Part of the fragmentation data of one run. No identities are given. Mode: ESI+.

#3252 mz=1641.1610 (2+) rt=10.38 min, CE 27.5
> 50 %: 673.519, 797.510, 856.584 | 10–50 %: 573.486, 674.524, 697.476, 756.554, 757.556, 798.516, 857.589 | ≤ 10 %: 623.504, 624.511, 651.537, 652.540, 675.531, 747.494, 807.571, 858.598

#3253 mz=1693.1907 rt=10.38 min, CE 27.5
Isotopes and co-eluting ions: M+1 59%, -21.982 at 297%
> 50 %: 673.518, 674.521, 675.527 | 10–50 %: 146.982, 184.073, 676.531, 797.512, 798.517, 799.517, 800.537, 856.586, 857.592, 858.597 | ≤ 10 %: 198.089, 651.539, 683.640, 978.748, 1666.259

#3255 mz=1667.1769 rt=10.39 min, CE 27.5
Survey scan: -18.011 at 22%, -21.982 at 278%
> 50 %: 146.982, 184.074, 673.518 | 10–50 %: 649.519, 650.526, 674.519, 773.509, 774.523, 797.517, 798.520, 856.588, 857.594, 1502.653, 1523.883 | ≤ 10 %: 441.236, 460.936, 756.572, 1380.622

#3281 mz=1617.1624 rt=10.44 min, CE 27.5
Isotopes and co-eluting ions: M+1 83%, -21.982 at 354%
> 50 %: 146.982, 599.504, 673.520, 674.521 | 10–50 %: 184.074, 198.089, 577.523, 578.526, 600.507, 651.545, 723.497, 724.504, 782.567, 783.577, 797.512, 798.513, 856.588 | ≤ 10 %: 857.592

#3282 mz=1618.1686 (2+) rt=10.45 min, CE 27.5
> 50 %: 599.502, 600.507, 673.518, 674.523, 782.567, 783.572, 798.515, 857.592 | 10–50 %: 577.520, 675.528, 723.500, 724.503, 725.507, 784.577, 797.520, 799.528, 856.592, 858.590

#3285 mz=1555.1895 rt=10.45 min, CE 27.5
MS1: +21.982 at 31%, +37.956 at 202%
> 50 %: 184.074 | 10–50 %: 146.982 | ≤ 10 %: 185.077, 198.089, 573.491, 599.507, 600.508, 697.484, 723.493, 782.573, 783.575

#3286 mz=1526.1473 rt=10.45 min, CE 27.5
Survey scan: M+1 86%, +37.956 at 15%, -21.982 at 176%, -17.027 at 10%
> 50 %: 184.074 | 10–50 %: 146.982, 707.497 | ≤ 10 %: 599.499, 723.487, 766.570, 1457.730

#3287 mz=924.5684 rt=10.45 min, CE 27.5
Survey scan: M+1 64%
> 50 %: 673.517 | 10–50 %: 86.097, 91.951, 146.982, 797.511 | ≤ 10 %: 82.060, 86.899, 248.095, 726.785

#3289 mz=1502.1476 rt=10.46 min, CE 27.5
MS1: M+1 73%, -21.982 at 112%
> 50 %: 184.074 | ≤ 10 %: 510.042, 517.141, 573.484, 615.058, 633.808, 1061.748, 1196.368

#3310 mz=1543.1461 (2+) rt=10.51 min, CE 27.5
> 50 %: 599.503, 723.496, 782.569, 783.573 | 10–50 %: 577.521, 578.524, 600.506, 724.499 | ≤ 10 %: 1543.167

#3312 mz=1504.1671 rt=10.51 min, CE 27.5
> 50 %: 184.074

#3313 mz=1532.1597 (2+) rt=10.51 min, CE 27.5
> 50 %: 599.503, 723.495, 782.570, 783.573 | 10–50 %: 478.333, 504.345, 577.522, 600.505, 724.497, 760.589, 761.590, 784.577 | ≤ 10 %: 578.526, 771.615, 772.595, 1152.380, 1532.165, 1543.139

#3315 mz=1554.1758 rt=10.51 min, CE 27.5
> 50 %: 184.074 | ≤ 10 %: 146.982, 185.077, 599.506

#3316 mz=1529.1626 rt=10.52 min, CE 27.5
> 50 %: 184.074 | 10–50 %: 146.982, 599.503, 723.493, 782.570 | ≤ 10 %: 185.077, 198.090, 577.528, 697.475

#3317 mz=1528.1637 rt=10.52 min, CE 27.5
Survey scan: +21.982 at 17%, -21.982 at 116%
> 50 %: 184.074 | ≤ 10 %: 146.982

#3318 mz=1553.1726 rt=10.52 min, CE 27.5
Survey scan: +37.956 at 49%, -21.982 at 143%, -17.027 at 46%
> 50 %: 184.074 | ≤ 10 %: 146.982, 185.077, 599.506

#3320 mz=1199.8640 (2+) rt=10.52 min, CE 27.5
> 50 %: 599.502, 673.520, 723.498, 782.567 | 10–50 %: 231.456, 322.889, 577.522, 600.508, 674.518, 724.502, 783.574, 797.511, 798.515, 852.128, 856.587, 1076.708, 1250.386

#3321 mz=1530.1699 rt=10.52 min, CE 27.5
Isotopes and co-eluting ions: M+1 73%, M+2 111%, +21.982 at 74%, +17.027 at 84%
> 50 %: 184.074 | 10–50 %: 146.982, 599.503 | ≤ 10 %: 125.000, 577.519, 600.510, 723.495, 782.569

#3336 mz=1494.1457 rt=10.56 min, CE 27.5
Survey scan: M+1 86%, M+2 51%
> 50 %: 184.074

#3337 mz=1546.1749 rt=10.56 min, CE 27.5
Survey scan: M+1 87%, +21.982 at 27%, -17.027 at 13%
> 50 %: 184.074

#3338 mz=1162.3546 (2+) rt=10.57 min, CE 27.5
> 50 %: 599.503, 723.496, 782.569 | 10–50 %: 577.521, 600.505, 724.499, 783.573 | ≤ 10 %: 578.520

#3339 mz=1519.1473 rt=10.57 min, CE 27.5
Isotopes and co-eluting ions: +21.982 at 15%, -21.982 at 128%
> 50 %: 184.074

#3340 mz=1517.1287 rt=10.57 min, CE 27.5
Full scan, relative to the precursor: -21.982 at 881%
> 50 %: 146.982, 184.074 | 10–50 %: 573.483, 574.493, 599.501, 600.503, 697.478, 698.481, 723.496, 724.501, 756.548, 782.566, 783.565 | ≤ 10 %: 428.090, 577.516, 757.560, 887.492, 1244.335

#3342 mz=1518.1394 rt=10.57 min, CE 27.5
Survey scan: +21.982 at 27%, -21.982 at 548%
> 50 %: 184.074 | 10–50 %: 146.982 | ≤ 10 %: 723.492

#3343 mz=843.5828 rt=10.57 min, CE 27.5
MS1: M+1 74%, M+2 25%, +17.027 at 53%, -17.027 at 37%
> 50 %: 91.949 | 10–50 %: 77.088, 97.058, 745.899

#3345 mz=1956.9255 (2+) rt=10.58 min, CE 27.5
> 50 %: 599.503, 723.496, 782.570 | 10–50 %: 577.522, 600.512, 724.496, 783.576 | ≤ 10 %: 578.525, 784.583, 1542.137, 1543.151, 1571.213

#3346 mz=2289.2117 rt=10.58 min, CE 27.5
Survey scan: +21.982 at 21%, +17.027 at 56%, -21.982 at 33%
> 50 %: 184.074, 599.501, 723.495, 782.569 | 10–50 %: 198.089, 577.524, 600.510, 697.484, 724.501, 783.573 | ≤ 10 %: 185.077, 247.834, 257.641, 420.619, 573.478, 601.523, 760.589, 1504.430

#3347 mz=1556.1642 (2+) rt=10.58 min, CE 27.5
> 50 %: 599.503, 723.496, 782.572 | 10–50 %: 577.526, 600.512, 625.523, 724.505, 749.518, 760.590, 783.579, 808.589, 2241.621 | ≤ 10 %: 271.151, 456.622, 462.286, 517.646, 750.520, 754.846

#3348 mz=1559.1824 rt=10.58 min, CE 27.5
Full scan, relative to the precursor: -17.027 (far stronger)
> 50 %: 184.074 | ≤ 10 %: 162.956, 185.077

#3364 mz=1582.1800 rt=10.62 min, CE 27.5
> 50 %: 184.074 | ≤ 10 %: 185.077

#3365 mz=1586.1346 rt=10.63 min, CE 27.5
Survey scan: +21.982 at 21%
> 50 %: 184.074 | ≤ 10 %: 185.077

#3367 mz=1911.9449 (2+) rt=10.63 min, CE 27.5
> 50 %: 723.496, 782.569 | 10–50 %: 577.521, 599.503, 600.508, 724.499, 760.587, 761.595, 783.573 | ≤ 10 %: 578.520, 774.602, 784.576, 1520.179, 1521.167, 1542.160, 1543.149

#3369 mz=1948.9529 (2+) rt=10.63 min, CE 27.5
> 50 %: 599.503, 723.496, 782.569, 783.572 | 10–50 %: 577.521, 600.508, 625.519, 649.518, 724.500, 749.516, 808.584 | ≤ 10 %: 467.253, 507.563, 578.527, 784.578, 832.589, 833.585, 1542.152

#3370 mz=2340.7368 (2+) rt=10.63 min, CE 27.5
> 50 %: 599.504, 723.495, 782.570 | 10–50 %: 600.504, 673.521, 724.500, 783.573, 784.577, 856.586 | ≤ 10 %: 577.522, 604.199, 725.506, 797.510, 798.520, 857.589, 964.757, 1542.125, 1543.149

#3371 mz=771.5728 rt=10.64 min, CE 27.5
> 50 %: 184.074 | 10–50 %: 185.077

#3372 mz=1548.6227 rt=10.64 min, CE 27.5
> 50 %: 184.074 | 10–50 %: 185.077

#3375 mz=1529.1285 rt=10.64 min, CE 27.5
> 50 %: 184.074 | ≤ 10 %: 146.983, 185.078

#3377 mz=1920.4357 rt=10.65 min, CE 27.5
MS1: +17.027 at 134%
> 50 %: 184.074, 504.345 | 10–50 %: 146.982, 198.090, 291.258, 327.584, 478.334, 479.340, 480.210, 505.355, 577.522, 599.505, 779.558, 780.065, 798.547, 942.229, 1055.813, 1160.359

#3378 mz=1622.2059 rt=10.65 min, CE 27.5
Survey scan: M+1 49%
> 50 %: 184.074 | ≤ 10 %: 125.000, 278.412, 557.113, 1026.895, 1615.798

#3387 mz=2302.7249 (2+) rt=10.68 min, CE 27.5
> 50 %: 723.496, 782.570 | 10–50 %: 577.521, 599.503, 600.506, 724.501, 783.573 | ≤ 10 %: 774.603, 1542.152, 1543.147

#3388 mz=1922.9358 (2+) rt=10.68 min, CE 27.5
> 50 %: 599.503, 723.496, 782.569 | 10–50 %: 577.521, 600.506, 724.499, 783.572 | ≤ 10 %: 1542.148

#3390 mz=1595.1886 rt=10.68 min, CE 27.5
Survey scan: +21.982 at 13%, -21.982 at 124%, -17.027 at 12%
> 50 %: 184.074

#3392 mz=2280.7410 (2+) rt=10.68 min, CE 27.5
> 50 %: 760.586 | 10–50 %: 761.594, 782.570, 1520.174, 1521.166 | ≤ 10 %: 383.843, 599.499, 682.908, 895.759, 3705.635

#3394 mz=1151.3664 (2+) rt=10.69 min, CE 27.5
> 50 %: 184.074 | 10–50 %: 401.277, 599.505, 723.499, 782.570, 783.572, 1130.201 | ≤ 10 %: 158.293, 234.669, 302.496, 340.158, 352.644, 371.399

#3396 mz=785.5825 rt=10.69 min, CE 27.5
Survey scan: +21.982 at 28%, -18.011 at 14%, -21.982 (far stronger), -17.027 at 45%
> 50 %: 184.074 | ≤ 10 %: 86.097, 146.982, 185.077

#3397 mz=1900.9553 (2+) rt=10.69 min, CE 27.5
> 50 %: 760.586 | 10–50 %: 507.520, 761.596, 774.611, 782.566, 794.626, 1151.003, 1283.656, 1520.182, 1787.235, 2772.406 | ≤ 10 %: 288.098, 407.210

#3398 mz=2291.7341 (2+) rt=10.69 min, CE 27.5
> 50 %: 723.500, 782.572 | 10–50 %: 399.098, 426.850, 442.004, 547.122, 599.505, 625.739, 724.501, 760.592, 783.574, 784.578, 1380.731, 3980.909

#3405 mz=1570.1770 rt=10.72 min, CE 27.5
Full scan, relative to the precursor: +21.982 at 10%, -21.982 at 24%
> 50 %: 184.074

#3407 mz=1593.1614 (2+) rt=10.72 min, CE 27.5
> 50 %: 599.504, 649.519, 650.523, 723.496, 773.511, 782.570, 783.574, 832.586 | 10–50 %: 577.521, 578.529, 600.506, 724.500, 774.515, 833.588 | ≤ 10 %: 625.522, 627.537, 808.587, 810.602

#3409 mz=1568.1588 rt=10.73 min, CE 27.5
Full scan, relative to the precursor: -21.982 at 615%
> 50 %: 146.982, 184.074 | 10–50 %: 577.526, 599.503, 625.519, 649.520, 723.499, 749.513, 782.574, 808.584 | ≤ 10 %: 198.089, 467.258, 600.505, 603.539, 724.511, 773.518, 832.575

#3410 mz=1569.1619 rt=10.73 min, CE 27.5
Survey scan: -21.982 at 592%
> 50 %: 184.074 | 10–50 %: 146.982 | ≤ 10 %: 599.500, 600.506, 625.518, 723.499

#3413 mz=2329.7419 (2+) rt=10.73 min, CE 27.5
> 50 %: 599.505, 723.495, 760.588, 782.571, 783.573 | 10–50 %: 494.372, 509.736, 598.938, 636.335, 769.766, 773.898, 863.846, 1457.974, 1669.615

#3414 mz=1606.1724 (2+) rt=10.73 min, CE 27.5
> 50 %: 649.519, 773.513, 832.585 | 10–50 %: 599.499, 625.522, 650.521, 723.495, 774.513, 782.572, 808.588, 810.607, 811.610, 833.595 | ≤ 10 %: 577.520, 600.513, 749.518, 760.588, 783.567

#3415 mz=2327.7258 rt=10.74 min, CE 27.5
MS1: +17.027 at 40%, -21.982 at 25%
> 50 %: 184.074 | 10–50 %: 168.950, 182.590, 208.863, 351.921, 507.460, 507.528, 1439.409, 1601.555, 1602.240, 1901.826, 2199.876

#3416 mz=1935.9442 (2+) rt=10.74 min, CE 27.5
> 50 %: 392.138, 710.534, 1854.598, 3673.889

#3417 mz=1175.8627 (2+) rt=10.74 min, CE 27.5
> 50 %: 184.074, 235.191, 251.757, 264.073, 319.074, 374.193, 398.415, 465.278, 693.781, 1215.328, 1228.932, 1859.441 | 10–50 %: 197.964, 211.013

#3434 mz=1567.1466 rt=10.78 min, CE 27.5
> 50 %: 184.074 | ≤ 10 %: 178.443, 234.858, 255.469, 339.552, 342.513

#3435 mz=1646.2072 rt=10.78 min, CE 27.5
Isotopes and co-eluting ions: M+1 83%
> 50 %: 184.074

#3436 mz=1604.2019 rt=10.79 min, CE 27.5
> 50 %: 184.074

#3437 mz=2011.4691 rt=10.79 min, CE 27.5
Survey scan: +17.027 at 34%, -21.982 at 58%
> 50 %: 184.074, 649.518 | 10–50 %: 146.982, 650.516, 773.515, 832.586 | ≤ 10 %: 198.090, 577.517, 599.508, 625.517, 723.494, 774.518, 782.573, 810.603, 833.589

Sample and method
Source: Mus musculus
Mass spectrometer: Thermo Q Exactive Orbitrap
Study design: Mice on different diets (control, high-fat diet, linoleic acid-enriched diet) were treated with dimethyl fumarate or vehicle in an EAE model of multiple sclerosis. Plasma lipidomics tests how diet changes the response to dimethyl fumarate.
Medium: high-fat diet
Material: blood plasma
Treatment: dimethyl fumarate
Sample: sample source: Plasma; diet: HFD
Dataset: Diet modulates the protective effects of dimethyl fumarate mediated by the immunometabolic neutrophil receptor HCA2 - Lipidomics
